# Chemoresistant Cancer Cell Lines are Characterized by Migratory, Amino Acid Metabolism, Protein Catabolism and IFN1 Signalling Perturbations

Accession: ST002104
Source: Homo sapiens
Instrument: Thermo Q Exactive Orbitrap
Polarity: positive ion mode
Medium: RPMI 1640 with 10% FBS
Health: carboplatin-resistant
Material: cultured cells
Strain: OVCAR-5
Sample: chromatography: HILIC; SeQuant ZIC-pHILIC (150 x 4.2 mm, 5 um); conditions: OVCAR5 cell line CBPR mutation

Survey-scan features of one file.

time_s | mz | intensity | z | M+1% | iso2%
683 | 240.110 | 1.4e6 | - | - | -
683 | 186.124 | 8.4e5 | - | - | -
683 | 422.218 | 7.7e5 | - | - | -
683 | 194.048 | 3.0e6 | - | - | -
683 | 217.124 | 2.5e6 | - | - | -
683 | 145.026 | 1.1e6 | - | - | -
683 | 216.122 | 6.0e5 | - | - | -
683 | 175.071 | 5.9e5 | - | - | -
683 | 146.933 | 5.8e5 | - | - | -
684 | 186.076 | 8.8e5 | - | - | -
684 | 161.092 | 7.3e5 | - | - | -
684 | 462.350 | 6.2e5 | - | - | -
685 | 455.167 | 9.3e5 | - | - | -
685 | 212.122 | 8.2e5 | - | - | -
685 | 88.076 | 8.0e5 | - | - | -
685 | 146.996 | 7.5e5 | - | - | -
685 | 146.060 | 6.3e5 | - | - | -
686 | 222.097 | 3.3e6 | - | - | -
686 | 244.079 | 3.1e6 | - | - | -
686 | 172.133 | 2.7e6 | - | - | -
686 | 212.116 | 1.7e6 | - | - | -
686 | 331.255 | 9.3e5 | - | - | -
687 | 366.096 | 1.3e6 | - | - | -
687 | 224.113 | 6.5e5 | - | - | -
688 | 246.095 | 6.0e5 | - | - | -
689 | 134.081 | 6.8e5 | - | - | -
690 | 472.377 | 6.2e5 | - | - | -
692 | 104.071 | 3.6e6 | - | - | -
693 | 786.598 | 6.9e5 | - | - | -
693 | 400.244 | 9.5e5 | - | - | -
695 | 413.288 | 8.6e5 | - | - | -
695 | 422.744 | 6.5e5 | - | - | -
697 | 119.016 | 2.7e6 | - | - | -
698 | 127.050 | 1.6e6 | - | - | -
698 | 238.991 | 8.0e5 | - | - | -
699 | 212.112 | 1.2e6 | - | - | -
699 | 147.000 | 8.5e5 | - | - | -
699 | 212.012 | 6.4e5 | - | - | -
700 | 244.092 | 1.1e6 | - | - | -
701 | 270.135 | 1.8e6 | - | - | -
701 | 136.043 | 1.2e6 | - | - | -
701 | 249.021 | 1.2e6 | - | - | -
701 | 253.109 | 9.4e5 | - | - | -
702 | 275.091 | 1.7e6 | - | - | -
702 | 274.094 | 6.1e5 | - | - | -
702 | 145.047 | 2.2e6 | - | - | -
702 | 162.113 | 1.0e6 | - | - | -
703 | 244.066 | 9.9e5 | - | - | -
703 | 145.004 | 9.1e5 | - | - | -
703 | 333.811 | 6.5e5 | - | - | -
703 | 269.139 | 6.2e5 | - | - | -
703 | 212.134 | 5.9e5 | - | - | -
705 | 145.028 | 8.3e5 | - | - | -
705 | 212.175 | 6.5e5 | - | - | -
705 | 217.117 | 5.7e5 | - | - | -
708 | 204.030 | 1.3e6 | - | - | -
708 | 146.964 | 6.8e5 | - | - | -
708 | 144.102 | 5.6e5 | - | - | -
709 | 418.045 | 6.9e5 | - | - | -
710 | 305.229 | 7.5e5 | - | - | -
711 | 173.042 | 8.8e5 | - | - | -
712 | 101.060 | 9.5e5 | - | - | -
712 | 212.056 | 9.2e5 | - | - | -
712 | 356.279 | 6.7e5 | - | - | -
712 | 212.175 | 6.1e5 | - | - | -
712 | 424.742 | 5.8e5 | - | - | -
712 | 164.092 | 2.1e6 | - | - | -
713 | 169.047 | 2.1e6 | - | - | -
713 | 478.147 | 1.1e6 | - | - | -
713 | 245.077 | 1.0e6 | - | - | -
714 | 215.094 | 1.1e6 | - | - | -
714 | 383.217 | 8.3e5 | - | - | -
715 | 145.027 | 8.3e5 | - | - | -
716 | 810.132 | 9.7e5 | - | - | -
717 | 337.087 | 2.2e6 | - | - | -
717 | 402.118 | 6.3e5 | - | - | -
717 | 170.081 | 5.5e5 | - | - | -
718 | 217.068 | 1.3e6 | - | - | -
718 | 143.082 | 1.0e6 | - | - | -
719 | 291.032 | 7.9e5 | - | - | -
719 | 88.076 | 6.5e5 | - | - | -
719 | 211.130 | 6.4e5 | - | - | -
720 | 168.069 | 6.4e5 | - | - | -
721 | 203.139 | 1.6e6 | - | - | -
721 | 387.249 | 9.3e5 | - | - | -
721 | 285.241 | 8.4e5 | - | - | -
721 | 245.150 | 6.1e5 | - | - | -
722 | 191.029 | 2.0e6 | - | - | -
722 | 277.230 | 6.1e5 | - | - | -
722 | 309.967 | 5.5e5 | - | - | -
724 | 156.102 | 1.9e6 | - | - | -
724 | 171.096 | 1.3e6 | - | - | -
724 | 119.083 | 1.1e6 | - | - | -
724 | 145.030 | 1.0e6 | - | - | -
724 | 123.097 | 9.8e5 | - | - | -
724 | 570.421 | 7.7e5 | - | - | -
724 | 344.254 | 7.6e5 | - | - | -
724 | 100.112 | 5.5e5 | - | - | -
725 | 241.154 | 1.2e6 | - | - | -
725 | 146.165 | 9.0e5 | - | - | -
726 | 145.002 | 2.4e6 | - | - | -
726 | 144.967 | 1.9e6 | - | - | -
726 | 212.129 | 1.6e6 | - | - | -
726 | 147.000 | 1.1e6 | - | - | -
726 | 212.068 | 1.1e6 | - | - | -
726 | 257.074 | 1.1e6 | - | - | -
726 | 203.053 | 7.7e5 | - | - | -
727 | 130.967 | 3.0e6 | - | - | -
727 | 159.113 | 1.1e6 | - | - | -
727 | 188.176 | 1.1e6 | - | - | -
727 | 529.150 | 7.5e5 | - | - | -
727 | 212.175 | 6.1e5 | - | - | -
728 | 118.096 | 2.2e6 | - | - | -
728 | 118.095 | 2.0e6 | - | - | -
728 | 145.027 | 9.2e5 | - | - | -
728 | 413.289 | 6.1e5 | - | - | -
728 | 322.867 | 5.6e5 | - | - | -
729 | 172.133 | 2.6e6 | - | - | -
729 | 221.035 | 1.5e6 | - | - | -
729 | 118.103 | 1.4e6 | - | - | -
729 | 155.043 | 6.0e5 | - | - | -
730 | 201.576 | 3.4e6 | - | - | -
730 | 115.050 | 2.2e6 | - | - | -
730 | 145.004 | 1.6e6 | - | - | -
730 | 335.188 | 1.2e6 | - | - | -
730 | 118.098 | 1.0e6 | - | - | -
730 | 404.143 | 9.8e5 | - | - | -
730 | 349.766 | 8.2e5 | - | - | -
730 | 227.187 | 6.1e5 | - | - | -
731 | 144.963 | 2.2e6 | - | - | -
731 | 276.728 | 1.5e6 | - | - | -
731 | 212.062 | 1.4e6 | - | - | -
731 | 146.961 | 1.1e6 | - | - | -
731 | 124.087 | 7.5e5 | - | - | -
731 | 147.003 | 6.9e5 | - | - | -
732 | 164.981 | 1.1e6 | - | - | -
732 | 156.077 | 6.7e5 | - | - | -
732 | 121.958 | 1.1e6 | - | - | -
732 | 144.938 | 9.2e5 | - | - | -
733 | 403.147 | 2.8e6 | - | - | -
733 | 144.935 | 1.0e6 | - | - | -
733 | 182.093 | 7.7e5 | - | - | -
733 | 322.828 | 6.8e5 | - | - | -
733 | 356.279 | 5.8e5 | - | - | -
735 | 225.132 | 6.5e5 | - | - | -
736 | 160.097 | 1.4e6 | - | - | -
736 | 144.959 | 1.2e6 | - | - | -
736 | 340.739 | 9.3e5 | - | - | -
737 | 329.154 | 9.9e5 | - | - | -
739 | 116.048 | 2.6e6 | - | - | -
739 | 445.165 | 2.3e6 | - | - | -
740 | 198.089 | 3.0e6 | - | - | -
740 | 340.282 | 1.1e6 | - | - | -
741 | 116.705 | 2.2e6 | - | - | -
741 | 229.155 | 1.4e6 | - | - | -
742 | 430.093 | 2.1e6 | - | - | -
742 | 545.156 | 2.0e6 | - | - | -
742 | 246.030 | 1.3e6 | - | - | -
742 | 212.085 | 1.2e6 | - | - | -
742 | 526.118 | 1.1e6 | - | - | -
742 | 409.111 | 1.0e6 | - | - | -
743 | 157.097 | 3.4e6 | - | - | -
743 | 307.952 | 3.3e6 | - | - | -
743 | 522.175 | 2.1e6 | - | - | -
743 | 412.106 | 1.4e6 | - | - | -
743 | 432.090 | 1.3e6 | - | - | -
743 | 525.117 | 9.3e5 | - | - | -
744 | 205.003 | 2.2e6 | - | - | -
744 | 568.406 | 1.9e6 | - | - | -
744 | 207.001 | 1.1e6 | - | - | -
745 | 116.707 | 3.1e6 | - | - | -
745 | 115.440 | 3.1e6 | - | - | -
745 | 523.174 | 2.8e6 | - | - | -
745 | 237.148 | 2.8e6 | - | - | -
745 | 410.108 | 2.3e6 | - | - | -
745 | 407.111 | 1.7e6 | - | - | -
745 | 524.175 | 1.6e6 | - | - | -
745 | 488.297 | 1.6e6 | - | - | -
745 | 525.172 | 1.3e6 | - | - | -
746 | 475.325 | 2.7e6 | - | - | -
746 | 121.081 | 1.8e6 | - | - | -
746 | 160.034 | 1.7e6 | - | - | -
746 | 547.154 | 9.3e5 | - | - | -
747 | 309.950 | 2.7e6 | - | - | -
747 | 220.023 | 1.4e6 | - | - | -
748 | 200.176 | 2.2e6 | - | - | -
748 | 701.492 | 2.1e6 | - | - | -
748 | 429.093 | 1.5e6 | - | - | -
749 | 421.156 | 7.6e5 | - | - | -
751 | 129.055 | 1.3e6 | - | - | -
751 | 167.104 | 1.0e6 | - | - | -
751 | 248.124 | 8.7e5 | - | - | -
752 | 144.961 | 2.1e6 | - | - | -
753 | 133.061 | 3.5e6 | - | - | -
753 | 166.980 | 7.0e5 | - | - | -
754 | 191.029 | 1.7e6 | - | - | -
755 | 161.137 | 1.3e6 | - | - | -
755 | 329.154 | 1.3e6 | - | - | -
755 | 337.087 | 8.0e5 | - | - | -
755 | 195.122 | 7.4e5 | - | - | -
756 | 116.041 | 2.3e6 | - | - | -
756 | 574.094 | 1.1e6 | - | - | -
756 | 324.826 | 8.0e5 | - | - | -
758 | 144.959 | 2.3e6 | - | - | -
758 | 243.133 | 7.9e5 | - | - | -
759 | 121.958 | 1.4e6 | - | - | -
760 | 162.086 | 1.8e6 | - | - | -
760 | 349.766 | 7.7e5 | - | - | -
760 | 128.953 | 6.8e5 | - | - | -
761 | 162.090 | 1.4e6 | - | - | -
761 | 162.059 | 9.5e5 | - | - | -
761 | 204.087 | 8.8e5 | - | - | -
761 | 125.954 | 6.7e5 | - | - | -
761 | 340.217 | 6.4e5 | - | - | -
761 | 151.862 | 5.6e5 | - | - | -
761 | 194.117 | 2.7e6 | - | - | -
761 | 145.027 | 1.2e6 | - | - | -
761 | 400.244 | 9.7e5 | - | - | -
761 | 146.990 | 8.3e5 | - | - | -
761 | 227.187 | 7.3e5 | - | - | -
761 | 90.091 | 6.8e5 | - | - | -
761 | 322.867 | 6.3e5 | - | - | -
762 | 161.092 | 1.6e6 | - | - | -
762 | 950.820 | 1.2e6 | - | - | -
762 | 145.030 | 1.0e6 | - | - | -
762 | 244.879 | 1.0e6 | - | - | -
762 | 414.781 | 8.7e5 | - | - | -
762 | 314.084 | 8.6e5 | - | - | -
762 | 100.112 | 6.1e5 | - | - | -
763 | 274.092 | 1.5e6 | - | - | -
763 | 163.110 | 1.4e6 | - | - | -
763 | 285.817 | 1.3e6 | - | - | -
763 | 144.935 | 1.1e6 | - | - | -
763 | 322.827 | 8.0e5 | - | - | -
763 | 305.228 | 6.0e5 | - | - | -
764 | 144.939 | 7.6e5 | - | - | -
764 | 153.860 | 6.0e5 | - | - | -
764 | 171.089 | 5.7e5 | - | - | -
765 | 208.118 | 8.1e5 | - | - | -
766 | 171.096 | 3.2e6 | - | - | -
768 | 144.973 | 2.9e6 | - | - | -
768 | 194.085 | 9.7e5 | - | - | -
768 | 244.129 | 7.7e5 | - | - | -
768 | 128.071 | 7.4e5 | - | - | -
768 | 229.181 | 6.6e5 | - | - | -
769 | 112.087 | 2.9e6 | - | - | -
769 | 327.847 | 1.4e6 | - | - | -
769 | 163.054 | 1.1e6 | - | - | -
769 | 205.118 | 9.7e5 | - | - | -
769 | 275.038 | 7.8e5 | - | - | -
770 | 394.172 | 1.1e6 | - | - | -
770 | 118.065 | 9.0e5 | - | - | -
770 | 88.076 | 8.7e5 | - | - | -
770 | 209.915 | 6.1e5 | - | - | -
770 | 212.054 | 6.0e5 | - | - | -
771 | 119.049 | 2.9e6 | - | - | -
771 | 145.002 | 2.3e6 | - | - | -
771 | 144.967 | 1.7e6 | - | - | -
771 | 276.196 | 1.2e6 | - | - | -
771 | 149.023 | 7.6e5 | - | - | -
771 | 279.159 | 7.4e5 | - | - | -
771 | 204.063 | 2.8e6 | - | - | -
771 | 363.155 | 1.7e6 | - | - | -
771 | 344.091 | 1.6e6 | - | - | -
771 | 385.129 | 1.4e6 | - | - | -
771 | 147.001 | 1.3e6 | - | - | -
771 | 174.085 | 1.2e6 | - | - | -
771 | 212.068 | 8.8e5 | - | - | -
771 | 215.036 | 8.5e5 | - | - | -
771 | 220.037 | 6.4e5 | - | - | -
772 | 664.116 | 2.3e6 | - | - | -
772 | 226.045 | 2.2e6 | - | - | -
772 | 332.562 | 1.3e6 | - | - | -
772 | 153.076 | 1.3e6 | - | - | -
772 | 285.030 | 1.2e6 | - | - | -
772 | 386.146 | 1.2e6 | - | - | -
772 | 156.077 | 8.9e5 | - | - | -
772 | 364.158 | 7.2e5 | - | - | -
772 | 90.091 | 6.6e5 | - | - | -
772 | 600.404 | 6.4e5 | - | - | -
773 | 145.100 | 9.2e5 | - | - | -
773 | 855.637 | 5.7e5 | - | - | -
774 | 145.005 | 3.0e6 | - | - | -
774 | 147.044 | 2.4e6 | - | - | -
775 | 197.090 | 2.2e6 | - | - | -
775 | 202.082 | 2.1e6 | - | - | -
775 | 437.132 | 5.6e5 | - | - | -
776 | 144.963 | 2.5e6 | - | - | -
776 | 281.820 | 1.6e6 | - | - | -
776 | 212.061 | 1.1e6 | - | - | -
776 | 146.962 | 1.1e6 | - | - | -
776 | 182.054 | 8.6e5 | - | - | -
776 | 422.744 | 6.1e5 | - | - | -
776 | 375.239 | 5.5e5 | - | - | -
777 | 144.998 | 1.8e6 | - | - | -
777 | 248.027 | 5.8e5 | - | - | -
777 | 372.751 | 5.7e5 | - | - | -
778 | 146.968 | 1.6e6 | - | - | -
778 | 210.899 | 1.1e6 | - | - | -
778 | 220.064 | 1.1e6 | - | - | -
778 | 242.881 | 9.6e5 | - | - | -
778 | 387.249 | 9.1e5 | - | - | -
778 | 343.234 | 8.2e5 | - | - | -
778 | 183.078 | 5.7e5 | - | - | -
778 | 506.708 | 5.5e5 | - | - | -
779 | 144.970 | 3.3e6 | - | - | -
779 | 290.209 | 2.3e6 | - | - | -
779 | 278.106 | 1.6e6 | - | - | -
779 | 145.028 | 1.2e6 | - | - | -
779 | 235.889 | 6.8e5 | - | - | -
779 | 424.742 | 5.6e5 | - | - | -
780 | 315.159 | 7.7e5 | - | - | -
780 | 178.123 | 7.3e5 | - | - | -
780 | 413.289 | 7.2e5 | - | - | -
781 | 325.849 | 2.6e6 | - | - | -
781 | 162.985 | 1.9e6 | - | - | -
781 | 144.960 | 1.4e6 | - | - | -
781 | 175.119 | 9.7e5 | - | - | -
781 | 950.928 | 6.9e5 | - | - | -
781 | 269.040 | 6.9e5 | - | - | -
781 | 341.764 | 2.3e6 | - | - | -
781 | 417.775 | 1.5e6 | - | - | -
781 | 95.060 | 1.2e6 | - | - | -
781 | 565.223 | 9.9e5 | - | - | -
781 | 156.102 | 7.8e5 | - | - | -
781 | 423.183 | 5.6e5 | - | - | -
782 | 247.058 | 2.2e6 | - | - | -
782 | 114.092 | 7.1e5 | - | - | -
783 | 134.081 | 1.9e6 | - | - | -
783 | 191.103 | 1.7e6 | - | - | -
783 | 144.938 | 1.2e6 | - | - | -
783 | 488.177 | 1.0e6 | - | - | -
783 | 233.891 | 6.2e5 | - | - | -
783 | 146.933 | 6.2e5 | - | - | -
784 | 277.090 | 2.3e6 | - | - | -
784 | 145.004 | 2.2e6 | - | - | -
784 | 212.134 | 1.0e6 | - | - | -
784 | 222.097 | 9.7e5 | - | - | -
784 | 272.134 | 6.6e5 | - | - | -
784 | 429.207 | 5.8e5 | - | - | -
784 | 343.305 | 5.7e5 | - | - | -
784 | 142.074 | 5.7e5 | - | - | -
785 | 144.994 | 3.3e6 | - | - | -
785 | 328.842 | 2.3e6 | - | - | -
785 | 283.818 | 2.2e6 | - | - | -
785 | 212.897 | 1.1e6 | - | - | -
785 | 855.838 | 8.6e5 | - | - | -
785 | 124.087 | 8.5e5 | - | - | -
785 | 951.040 | 8.4e5 | - | - | -
785 | 333.811 | 5.7e5 | - | - | -
786 | 617.219 | 3.3e6 | 1 | 32 | -
786 | 422.106 | 1.5e6 | - | - | -
786 | 276.728 | 1.4e6 | 2 | 43 | -
786 | 950.820 | 8.4e5 | - | - | -
786 | 120.982 | 5.8e5 | - | - | -
787 | 123.964 | 2.3e6 | - | - | -
787 | 259.092 | 1.6e6 | - | - | -
787 | 366.139 | 7.4e5 | - | - | -
788 | 401.177 | 2.9e6 | - | - | -
788 | 144.965 | 1.8e6 | - | - | -
788 | 273.041 | 1.3e6 | - | - | -
788 | 145.025 | 6.8e5 | - | - | -
788 | 279.159 | 5.9e5 | - | - | -
789 | 151.862 | 6.4e5 | - | - | -
790 | 196.884 | 1.5e6 | - | - | -
790 | 146.993 | 1.4e6 | - | - | -
790 | 228.108 | 8.7e5 | - | - | -
791 | 950.933 | 1.5e6 | - | - | -
791 | 146.959 | 1.3e6 | - | - | -
791 | 138.055 | 6.9e5 | - | - | -
791 | 233.063 | 2.6e6 | - | - | -
791 | 132.965 | 2.1e6 | - | - | -
791 | 238.915 | 1.3e6 | - | - | -
791 | 502.711 | 1.3e6 | - | - | -
791 | 504.709 | 1.3e6 | - | - | -
791 | 203.103 | 1.0e6 | - | - | -
791 | 472.376 | 7.1e5 | - | - | -
791 | 405.192 | 6.9e5 | - | - | -
792 | 106.086 | 1.6e6 | - | - | -
792 | 416.778 | 8.0e5 | - | - | -
792 | 170.058 | 7.0e5 | - | - | -
792 | 232.190 | 5.5e5 | - | - | -
793 | 144.960 | 2.8e6 | - | - | -
793 | 123.955 | 8.5e5 | - | - | -
794 | 164.982 | 1.2e6 | - | - | -
794 | 377.141 | 1.1e6 | - | - | -
794 | 212.056 | 9.8e5 | - | - | -
794 | 951.155 | 8.6e5 | - | - | -
794 | 290.128 | 7.3e5 | - | - | -
794 | 210.017 | 6.8e5 | - | - | -
794 | 139.050 | 6.2e5 | - | - | -
795 | 257.151 | 1.1e6 | - | - | -
796 | 688.112 | 1.0e6 | 1 | 37 | -
796 | 951.263 | 9.4e5 | - | - | -
796 | 181.008 | 7.5e5 | - | - | -
796 | 282.119 | 6.8e5 | - | - | -
796 | 334.071 | 6.2e5 | - | - | -
797 | 149.027 | 2.4e6 | - | - | -
797 | 130.086 | 1.5e6 | - | - | -
797 | 146.990 | 1.3e6 | - | - | -
